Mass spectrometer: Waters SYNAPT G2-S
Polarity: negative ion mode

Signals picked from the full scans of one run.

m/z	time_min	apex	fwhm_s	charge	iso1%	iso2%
366.201	8.24	3.5e2	8	-	-	-
612.333	8.27	1.5e3	7	1	41	-
307.155	8.27	1.2e3	9	1	27	-
391.176	8.27	6.5e2	12	-	-	-
444.079	8.27	6.5e2	12	-	-	-
703.290	8.27	2.1e2	11	-	-	-
498.290	8.28	1.8e3	14	-	-	-
794.406	8.28	1.1e3	56	-	-	-
791.368	8.28	5.0e2	6	-	-	-
304.159	8.28	3.8e2	15	-	-	-
194.906	8.28	2.4e2	8	-	-	-
485.223	8.28	2.3e2	15	-	-	-
364.997	8.28	2.3e2	7	-	-	-
450.169	8.28	2.2e2	10	-	-	-
446.078	8.28	2.1e2	9	-	-	-
311.167	8.28	2.1e2	10	-	-	-
412.142	8.30	1.1e3	11	1	26	-
524.338	8.30	2.7e2	6	-	-	-
279.233	8.32	2.6e3	4	1	26	-
544.266	8.32	1.7e3	6	-	-	-
112.985	8.32	6.4e2	7	-	-	-
632.320	8.34	3.3e3	4	-	-	-
249.113	8.34	1.2e3	7	-	-	-
795.407	8.35	3.2e2	38	-	-	-
484.072	8.35	2.3e2	8	-	-	-
445.081	8.37	2.9e2	20	-	-	-
939.414	8.37	2.8e2	13	-	-	-
337.239	8.39	8.0e2	3	-	-	-
422.328	8.40	1.2e3	9	-	-	-
269.213	8.40	3.9e2	14	-	-	-
140.939	8.40	2.1e2	11	-	-	-
940.422	8.42	2.3e2	11	-	-	-
595.288	8.47	1.0e3	24	1	26	-
367.213	8.47	6.3e2	19	1	32	-
552.334	8.47	4.4e2	4	-	-	-
547.020	8.48	2.7e2	10	-	-	-
361.201	8.48	2.6e2	10	-	-	-
194.907	8.48	2.1e2	16	-	-	-
319.154	8.48	2.0e2	8	-	-	-
293.212	8.50	2.7e3	4	1	12	-
